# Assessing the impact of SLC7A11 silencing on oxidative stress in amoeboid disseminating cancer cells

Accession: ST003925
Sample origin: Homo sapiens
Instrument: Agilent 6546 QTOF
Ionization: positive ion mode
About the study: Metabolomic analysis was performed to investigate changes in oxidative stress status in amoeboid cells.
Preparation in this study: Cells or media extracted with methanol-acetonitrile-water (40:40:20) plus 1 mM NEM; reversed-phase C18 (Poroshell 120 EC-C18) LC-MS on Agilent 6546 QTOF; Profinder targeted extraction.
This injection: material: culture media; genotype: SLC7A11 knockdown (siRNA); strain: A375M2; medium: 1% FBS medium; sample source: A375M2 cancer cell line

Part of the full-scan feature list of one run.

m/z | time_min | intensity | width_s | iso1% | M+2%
512.088 | 9.12 | 2.7e4 | 5 | 23 | -
401.936 | 9.12 | 2.0e4 | 7 | - | -
496.111 | 9.12 | 2.0e4 | 6 | 36 | 21
242.915 | 9.12 | 1.8e4 | 9 | - | -
363.978 | 9.12 | 1.7e4 | 8 | - | -
544.992 | 9.12 | 1.7e4 | 7 | 24 | -
677.125 | 9.12 | 1.4e4 | 5 | 27 | -
182.019 | 9.12 | 1.4e4 | 8 | - | -
365.967 | 9.12 | 1.2e4 | 8 | - | -
407.953 | 9.12 | 1.2e4 | 7 | - | -
331.084 | 9.12 | 1.1e4 | 7 | - | -
112.977 | 9.12 | 1.0e4 | 9 | - | -
428.151 | 9.12 | 9.8e3 | 4 | - | -
661.149 | 9.12 | 9.7e3 | 5 | - | -
112.006 | 9.12 | 9.2e3 | 11 | - | -
599.880 | 9.12 | 9.2e3 | 6 | - | -
555.914 | 9.12 | 8.8e3 | 7 | - | -
303.060 | 9.12 | 8.6e3 | 6 | - | -
287.082 | 9.12 | 8.0e3 | 7 | - | -
344.040 | 9.12 | 7.3e3 | 6 | - | -
295.126 | 9.12 | 7.3e3 | 11 | - | -
704.010 | 9.12 | 6.8e3 | 7 | - | -
671.109 | 9.12 | 6.8e3 | 5 | - | -
142.014 | 9.12 | 6.7e3 | 9 | - | -
732.013 | 9.12 | 6.5e3 | 4 | - | -
572.990 | 9.12 | 6.1e3 | 6 | - | -
677.184 | 9.14 | 3.8e4 | 8 | 34 | 20
331.072 | 9.14 | 3.6e4 | 7 | 30 | 18
506.071 | 9.14 | 3.0e4 | 8 | 27 | -
120.988 | 9.14 | 3.0e4 | 8 | 11 | -
538.977 | 9.14 | 2.7e4 | 6 | 20 | -
341.996 | 9.14 | 2.5e4 | 6 | 21 | -
253.061 | 9.14 | 2.5e4 | 6 | 21 | -
385.971 | 9.14 | 2.3e4 | 8 | - | -
683.144 | 9.14 | 2.3e4 | 5 | 25 | -
699.165 | 9.14 | 2.2e4 | 7 | 41 | 20
490.095 | 9.14 | 2.1e4 | 7 | 37 | 22
523.005 | 9.14 | 2.0e4 | 7 | 23 | 17
265.101 | 9.14 | 1.7e4 | 7 | - | -
204.001 | 9.14 | 1.7e4 | 7 | - | -
127.064 | 9.14 | 1.7e4 | 19 | - | -
682.033 | 9.14 | 1.6e4 | 7 | 28 | -
566.975 | 9.14 | 1.3e4 | 7 | - | -
343.985 | 9.14 | 1.3e4 | 8 | - | -
363.990 | 9.14 | 1.2e4 | 7 | - | -
577.898 | 9.14 | 1.0e4 | 7 | - | -
715.131 | 9.14 | 9.2e3 | 7 | 46 | -
253.540 | 9.14 | 7.9e3 | 6 | - | -
736.918 | 9.14 | 7.7e3 | 6 | - | -
714.939 | 9.14 | 7.4e3 | 7 | - | -
560.957 | 9.14 | 6.8e3 | 7 | - | -
721.146 | 9.14 | 6.6e3 | 6 | - | -
192.032 | 9.14 | 5.9e3 | 8 | - | -
719.981 | 9.14 | 5.8e3 | 9 | - | -
249.155 | 9.16 | 4.1e4 | 13 | 17 | -
100.010 | 9.16 | 2.7e4 | 9 | - | -
501.030 | 9.16 | 2.5e4 | 7 | 21 | -
329.060 | 9.16 | 2.2e4 | 7 | 23 | -
681.167 | 9.16 | 1.4e4 | 5 | 35 | -
452.147 | 9.16 | 1.2e4 | 6 | 44 | 25
367.084 | 9.16 | 1.2e4 | 6 | - | -
504.122 | 9.16 | 6.8e3 | 11 | - | -
516.128 | 9.17 | 1.5e4 | 4 | - | -
100.027 | 9.17 | 1.4e4 | 19 | - | -
494.142 | 9.17 | 7.8e3 | 7 | - | -
167.058 | 9.17 | 7.7e3 | 15 | - | -
664.092 | 9.19 | 2.5e4 | 11 | 36 | -
363.159 | 9.19 | 1.4e4 | 9 | 22 | -
686.070 | 9.19 | 1.4e4 | 6 | 43 | -
718.977 | 9.19 | 8.7e3 | 11 | - | -
510.111 | 9.19 | 8.4e3 | 11 | 29 | -
653.162 | 9.19 | 8.1e3 | 11 | - | -
845.093 | 9.19 | 8.0e3 | 6 | - | -
702.038 | 9.19 | 7.1e3 | 11 | - | -
708.052 | 9.19 | 6.5e3 | 12 | - | -
472.153 | 9.21 | 4.4e4 | 10 | 38 | 18
390.156 | 9.21 | 4.2e4 | 5 | 19 | -
631.187 | 9.21 | 3.2e4 | 6 | 24 | -
527.048 | 9.21 | 1.0e4 | 11 | - | -
390.171 | 9.21 | 7.9e3 | 5 | - | -
494.135 | 9.21 | 7.4e3 | 11 | - | -
669.133 | 9.21 | 6.9e3 | 7 | - | -
816.229 | 9.21 | 6.2e3 | 8 | - | -
102.090 | 9.21 | 6.2e3 | 6 | - | -
635.223 | 9.24 | 4.4e4 | 6 | 30 | 13
827.154 | 9.24 | 4.1e4 | 6 | 36 | 12
279.131 | 9.24 | 3.6e4 | 6 | 19 | -
106.064 | 9.24 | 2.6e4 | 8 | - | -
794.248 | 9.24 | 2.5e4 | 7 | 43 | 16
118.064 | 9.24 | 2.3e4 | 8 | - | -
696.997 | 9.24 | 2.1e4 | 8 | 23 | -
103.053 | 9.24 | 1.9e4 | 9 | - | -
957.310 | 9.24 | 1.9e4 | 5 | 56 | -
505.058 | 9.24 | 1.6e4 | 8 | - | -
118.040 | 9.24 | 1.5e4 | 6 | - | -
849.131 | 9.24 | 1.4e4 | 9 | 35 | 19
133.051 | 9.24 | 1.2e4 | 8 | - | -
345.082 | 9.24 | 1.2e4 | 6 | 26 | -
117.056 | 9.24 | 1.1e4 | 9 | - | -
143.080 | 9.24 | 1.1e4 | 7 | - | -
811.176 | 9.24 | 9.5e3 | 6 | 63 | 48
1041.060 | 9.24 | 7.8e3 | 8 | 47 | -
193.093 | 9.24 | 7.3e3 | 4 | - | -
374.913 | 9.24 | 7.1e3 | 10 | - | -
865.101 | 9.24 | 7.0e3 | 8 | 44 | -
850.132 | 9.24 | 7.0e3 | 6 | 39 | -
1025.092 | 9.24 | 6.7e3 | 7 | 50 | -
160.074 | 9.24 | 6.6e3 | 7 | - | -
375.100 | 9.24 | 6.5e3 | 5 | - | -
113.070 | 9.24 | 6.1e3 | 6 | - | -
108.055 | 9.26 | 3.4e4 | 6 | - | -
105.044 | 9.26 | 3.4e4 | 8 | - | -
651.192 | 9.26 | 3.3e4 | 5 | 35 | -
146.059 | 9.26 | 2.8e4 | 7 | 18 | -
121.063 | 9.26 | 2.6e4 | 6 | - | -
162.089 | 9.26 | 2.4e4 | 6 | 16 | -
345.073 | 9.26 | 2.1e4 | 6 | 19 | -
422.137 | 9.26 | 1.3e4 | 7 | 29 | -
137.058 | 9.26 | 1.2e4 | 7 | - | -
116.048 | 9.26 | 1.1e4 | 6 | - | -
233.126 | 9.26 | 1.0e4 | 7 | - | -
208.094 | 9.26 | 9.9e3 | 7 | - | -
471.350 | 9.26 | 9.9e3 | 4 | - | -
1171.223 | 9.26 | 8.8e3 | 6 | 65 | -
289.116 | 9.26 | 7.4e3 | 8 | - | -
391.077 | 9.26 | 7.3e3 | 5 | - | -
657.207 | 9.26 | 7.1e3 | 8 | 43 | -
558.984 | 9.26 | 6.9e3 | 10 | - | -
507.048 | 9.26 | 6.9e3 | 9 | - | -
323.121 | 9.26 | 6.9e3 | 11 | - | -
301.083 | 9.26 | 6.1e3 | 7 | - | -
289.173 | 9.27 | 4.5e4 | 6 | 15 | -
243.168 | 9.27 | 3.7e4 | 6 | 13 | -
188.069 | 9.27 | 2.1e4 | 7 | - | -
372.173 | 9.27 | 1.2e4 | 11 | - | -
197.088 | 9.27 | 9.8e3 | 5 | - | -
202.106 | 9.27 | 7.7e3 | 5 | - | -
229.153 | 9.27 | 7.3e3 | 5 | - | -
305.110 | 9.29 | 8.3e3 | 9 | - | -
181.095 | 9.29 | 7.9e3 | 8 | - | -
214.926 | 9.29 | 7.3e3 | 9 | - | -
457.261 | 9.29 | 6.9e3 | 12 | - | -
281.078 | 9.32 | 3.0e4 | 6 | - | -
468.125 | 9.32 | 2.5e4 | 5 | - | -
331.072 | 9.32 | 2.5e4 | 5 | 27 | -
506.071 | 9.32 | 2.3e4 | 5 | - | -
523.005 | 9.32 | 1.6e4 | 5 | - | -
341.996 | 9.32 | 1.3e4 | 7 | 32 | -
168.049 | 9.32 | 1.3e4 | 21 | - | -
253.061 | 9.32 | 1.1e4 | 6 | - | -
204.001 | 9.32 | 1.1e4 | 5 | - | -
227.137 | 9.32 | 1.0e4 | 5 | - | -
329.060 | 9.32 | 1.0e4 | 6 | - | -
682.032 | 9.32 | 8.9e3 | 7 | - | -
331.085 | 9.32 | 8.9e3 | 6 | - | -
124.059 | 9.32 | 8.7e3 | 8 | - | -
363.990 | 9.32 | 8.6e3 | 6 | - | -
145.068 | 9.32 | 8.5e3 | 6 | - | -
365.966 | 9.32 | 8.4e3 | 7 | - | -
347.049 | 9.34 | 4.1e4 | 5 | 14 | -
122.044 | 9.34 | 3.6e4 | 8 | - | -
395.920 | 9.34 | 2.6e4 | 7 | 12 | -
538.977 | 9.34 | 2.1e4 | 5 | - | -
128.001 | 9.34 | 2.0e4 | 8 | - | -
518.105 | 9.34 | 1.9e4 | 5 | - | -
512.088 | 9.34 | 1.7e4 | 5 | 24 | -
401.937 | 9.34 | 1.6e4 | 6 | - | -
385.970 | 9.34 | 1.5e4 | 5 | - | -
490.095 | 9.34 | 1.5e4 | 5 | 26 | 24
242.915 | 9.34 | 1.4e4 | 7 | - | -
363.977 | 9.34 | 1.3e4 | 7 | - | -
501.030 | 9.34 | 1.3e4 | 6 | 24 | -
143.995 | 9.34 | 1.2e4 | 8 | - | -
496.111 | 9.34 | 1.2e4 | 5 | - | -
265.101 | 9.34 | 1.1e4 | 6 | - | -
144.038 | 9.34 | 1.1e4 | 6 | - | -
566.975 | 9.34 | 1.1e4 | 5 | - | -
407.953 | 9.34 | 9.5e3 | 6 | - | -
682.035 | 9.34 | 9.1e3 | 6 | - | -
577.897 | 9.34 | 8.6e3 | 6 | - | -
677.127 | 9.34 | 8.5e3 | 4 | - | -
683.144 | 9.34 | 8.3e3 | 4 | - | -
452.147 | 9.34 | 7.5e3 | 5 | 37 | -
394.155 | 9.34 | 6.8e3 | 11 | - | -
671.109 | 9.34 | 6.4e3 | 4 | - | -
555.915 | 9.34 | 6.2e3 | 6 | - | -
661.150 | 9.34 | 6.2e3 | 4 | - | -
704.012 | 9.34 | 5.9e3 | 7 | - | -
158.959 | 9.37 | 3.7e4 | 12 | - | -
236.898 | 9.37 | 2.0e4 | 11 | - | -
316.209 | 9.37 | 1.8e4 | 6 | 21 | -
176.969 | 9.39 | 2.2e4 | 12 | - | -
114.090 | 9.39 | 2.2e4 | 10 | - | -
102.924 | 9.39 | 1.6e4 | 8 | - | -
298.868 | 9.39 | 6.8e3 | 7 | - | -
218.888 | 9.39 | 6.6e3 | 11 | - | -
242.031 | 9.39 | 6.0e3 | 9 | - | -
118.919 | 9.41 | 4.4e4 | 8 | - | -
406.168 | 9.41 | 3.5e4 | 6 | - | -
116.940 | 9.41 | 1.5e4 | 10 | - | -
